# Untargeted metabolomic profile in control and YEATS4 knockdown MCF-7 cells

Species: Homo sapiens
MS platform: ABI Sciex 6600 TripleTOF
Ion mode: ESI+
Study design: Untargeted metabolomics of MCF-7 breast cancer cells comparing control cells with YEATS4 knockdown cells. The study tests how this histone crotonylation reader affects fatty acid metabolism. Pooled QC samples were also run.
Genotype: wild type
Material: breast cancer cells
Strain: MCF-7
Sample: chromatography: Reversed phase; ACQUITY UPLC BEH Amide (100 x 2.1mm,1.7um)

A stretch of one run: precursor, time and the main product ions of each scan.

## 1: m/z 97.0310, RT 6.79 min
(41.042,100), (42.034,50), (44.918,43), (50.019,43), (51.026,43), (51.946,43), (52.070,43), (53.027,50), (55.059,43), (56.038,50), (63.048,43), (63.898,43), (66.097,43), (67.017,43), (69.047,100), (70.037,50), (80.017,50), (95.030,50)

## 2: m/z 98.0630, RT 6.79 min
(40.022,27), (41.043,13), (42.033,54), (42.913,11), (43.030,40), (44.015,27), (45.968,11), (53.044,13), (54.035,100), (55.021,11), (56.052,11), (57.046,27), (58.897,11), (59.065,11), (59.893,11), (70.069,13), (81.049,54), (98.067,27)

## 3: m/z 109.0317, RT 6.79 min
(50.015,50), (50.999,43), (53.046,50), (54.036,50), (55.020,50), (63.024,43), (65.895,43), (68.013,43), (69.929,43), (73.105,43), (74.991,43), (77.079,43), (80.056,50), (81.035,100), (81.868,43), (82.055,100), (83.012,43), (86.057,43)

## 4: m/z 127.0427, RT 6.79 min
(41.040,29), (43.030,33), (44.051,29), (44.937,29), (48.992,33), (49.989,29), (50.936,29), (52.059,29), (53.042,100), (53.999,29), (55.041,33), (56.055,29), (81.036,100), (83.023,33), (85.060,33), (97.048,67), (108.007,33), (109.032,33)

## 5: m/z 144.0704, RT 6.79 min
(41.040,13), (43.018,33), (44.051,20), (53.041,20), (54.034,20), (55.018,100), (56.053,13), (69.038,94), (70.064,46), (71.050,27), (72.044,20), (81.035,54), (84.046,33), (97.034,20), (98.064,20), (99.042,27), (109.033,20), (144.068,27)

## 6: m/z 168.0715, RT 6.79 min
(41.040,2), (42.035,2), (43.018,9), (53.042,2), (55.020,2), (68.051,5), (69.033,8), (70.069,2), (78.034,3), (80.050,2), (81.034,5), (82.066,3), (96.045,100), (98.061,3), (108.045,2), (110.066,2), (126.063,2), (138.060,15)

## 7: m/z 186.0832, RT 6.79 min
(43.018,16), (53.040,9), (56.049,9), (60.046,10), (68.050,14), (69.034,19), (70.067,17), (80.051,15), (81.034,27), (83.014,10), (84.047,28), (96.047,100), (97.030,28), (98.061,35), (109.030,14), (126.057,31), (138.060,70), (144.068,27)

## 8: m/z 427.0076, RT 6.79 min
(68.050,6), (69.034,7), (70.067,6), (80.053,8), (81.036,9), (84.044,29), (96.048,88), (97.030,25), (98.063,27), (108.048,7), (109.033,15), (126.058,33), (136.064,17), (137.069,10), (138.060,100), (144.072,35), (200.938,27), (347.042,9)

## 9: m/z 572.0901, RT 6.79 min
(96.045,11), (97.033,29), (126.062,6), (136.066,17), (137.074,6), (138.063,100), (148.072,6), (168.072,29), (200.932,6), (249.044,6), (292.997,6), (326.164,6), (347.047,6), (383.998,6), (405.030,6), (513.811,6), (525.888,6), (556.439,6)

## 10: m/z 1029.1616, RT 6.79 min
(186.083,4), (204.092,64), (301.299,1), (405.033,5), (484.992,2), (608.102,33), (679.016,1), (806.559,1), (809.044,100), (1012.126,15)

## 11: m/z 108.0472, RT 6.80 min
(42.038,5), (43.005,5), (50.019,5), (51.023,9), (52.000,5), (53.041,97), (54.038,19), (56.911,5), (58.970,5), (60.045,5), (63.025,5), (64.026,5), (64.882,5), (78.034,63), (80.050,100), (81.047,82), (93.061,9), (108.049,9)

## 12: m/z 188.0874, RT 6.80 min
(43.020,42), (45.023,42), (68.051,42), (69.036,42), (70.066,70), (72.083,70), (81.036,56), (84.044,56), (85.051,42), (96.048,100), (97.049,56), (98.058,56), (98.986,70), (100.077,42), (110.033,42), (125.106,42), (128.066,70), (140.067,56)

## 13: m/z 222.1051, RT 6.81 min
(43.021,9), (54.990,9), (58.989,9), (68.054,9), (69.041,9), (71.957,9), (84.047,27), (87.047,9), (96.051,9), (97.038,9), (98.068,9), (98.978,100), (123.042,9), (126.055,18), (127.064,18), (128.046,9), (129.960,9), (136.064,9)

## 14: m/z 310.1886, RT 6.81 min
(60.990,5), (70.067,100), (76.023,24), (78.019,60), (84.048,38), (97.029,7), (98.063,21), (116.073,31), (118.016,21), (126.060,17), (130.052,22), (144.030,9), (146.010,12), (164.025,32), (172.025,7), (180.071,7), (181.049,7), (213.129,67)

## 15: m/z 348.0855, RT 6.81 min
(97.031,4), (136.067,100)

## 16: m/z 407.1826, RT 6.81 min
(60.046,2), (84.047,4), (96.045,1), (97.031,3), (98.061,1), (119.039,2), (126.058,24), (127.043,1), (136.066,100), (138.058,12), (144.068,8), (168.069,5), (186.085,10), (204.094,9)

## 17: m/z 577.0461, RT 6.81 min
(40.908,7), (60.045,7), (84.050,14), (97.031,100), (98.063,21), (119.934,14), (126.058,55), (127.045,7), (138.063,27), (144.070,21), (150.060,7), (168.074,34), (177.002,14), (186.087,42), (204.096,34), (227.071,14), (405.030,27), (542.243,14)

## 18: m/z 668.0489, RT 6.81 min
(97.029,1), (126.062,2), (138.060,8), (144.070,9), (168.070,7), (186.083,41), (204.094,100), (464.974,2)

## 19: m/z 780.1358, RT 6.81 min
(126.060,4), (138.055,3), (142.984,1), (144.067,1), (168.076,1), (179.986,1), (186.081,10), (204.092,100), (376.111,8), (394.982,1), (405.021,5), (409.235,1), (452.659,1), (454.449,1), (464.959,1), (549.654,1), (608.126,3), (646.067,3)

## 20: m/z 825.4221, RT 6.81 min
(68.971,5), (97.027,11), (159.881,5), (186.095,5), (204.096,22), (307.042,16), (405.027,100), (411.205,5), (420.093,5), (422.045,5), (458.388,11), (485.002,22), (501.040,5), (532.784,5), (578.295,5), (711.066,11), (727.431,88), (809.048,79)

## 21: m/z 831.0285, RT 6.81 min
(223.084,4), (224.870,4), (256.028,4), (405.036,4), (427.008,100), (480.928,4), (484.999,4), (492.754,4), (506.985,8), (509.760,4), (623.496,4), (711.085,4), (727.439,8), (809.032,8), (814.337,4), (825.399,13), (825.638,4), (831.033,25)

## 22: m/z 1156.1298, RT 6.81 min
(136.066,3), (159.102,2), (168.070,2), (183.826,2), (208.034,2), (213.782,2), (236.034,2), (263.178,2), (347.015,2), (348.082,100), (349.347,2), (351.159,2), (371.088,2), (427.017,6), (752.101,52), (831.009,3), (944.097,3), (1156.114,26)

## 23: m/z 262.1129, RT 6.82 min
(64.067,8), (70.031,16), (74.027,24), (76.044,16), (84.047,51), (85.033,8), (86.102,40), (87.055,8), (88.041,16), (102.059,16), (129.073,16), (130.053,79), (133.064,16), (142.043,24), (147.083,16), (158.958,16), (184.975,100), (202.990,16)

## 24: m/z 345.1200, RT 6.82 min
(44.051,4), (57.034,3), (70.070,3), (75.046,3), (84.048,6), (97.033,3), (98.986,100), (112.046,3), (123.055,4), (124.062,3), (127.089,19), (136.064,15), (148.065,4), (156.071,4), (173.098,41), (202.078,4), (230.074,9), (247.105,4)

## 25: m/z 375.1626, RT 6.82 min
(46.066,16), (70.069,62), (72.046,16), (83.959,16), (84.083,16), (87.060,16), (98.986,62), (127.094,31), (128.051,16), (136.062,16), (137.051,16), (145.067,16), (147.121,16), (148.061,16), (155.087,31), (157.107,16), (173.101,100), (345.104,47)

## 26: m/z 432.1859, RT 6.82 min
(70.066,100), (89.077,25), (108.044,25), (123.056,25), (127.096,25), (136.066,25), (138.055,25), (155.082,75), (160.059,25), (182.081,25), (195.109,25), (202.102,25), (212.108,25), (212.821,25), (220.103,25), (334.105,50), (414.171,50), (432.187,75)

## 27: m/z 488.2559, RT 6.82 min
(84.082,8), (88.042,4), (101.110,8), (116.076,8), (129.105,100), (130.055,8), (147.112,4), (226.132,43), (227.114,11), (244.138,47), (337.159,11), (355.184,11), (359.213,8), (373.187,11), (387.034,8), (391.195,11), (470.247,8), (488.263,53)

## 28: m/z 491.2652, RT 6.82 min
(70.069,9), (92.950,9), (116.071,9), (129.103,9), (136.062,9), (141.066,9), (147.017,9), (147.126,9), (152.005,9), (156.073,9), (186.110,9), (187.074,17), (200.111,17), (204.117,9), (362.216,26), (368.167,17), (488.241,26), (491.264,100)

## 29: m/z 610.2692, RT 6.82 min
(60.046,4), (98.064,2), (126.060,7), (138.060,13), (139.062,3), (140.065,3), (144.067,16), (168.070,8), (169.072,4), (186.083,46), (187.087,17), (188.088,16), (204.094,100), (205.098,38), (206.101,32), (221.090,3), (355.081,5), (592.183,4)

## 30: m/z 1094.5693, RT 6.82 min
(186.966,2), (200.220,2), (200.941,4), (204.217,2), (206.081,2), (210.003,2), (210.180,2), (218.044,2), (226.077,4), (241.952,2), (249.053,4), (296.972,4), (329.031,9), (347.042,4), (427.017,100), (496.762,4), (874.433,4), (1094.563,50)
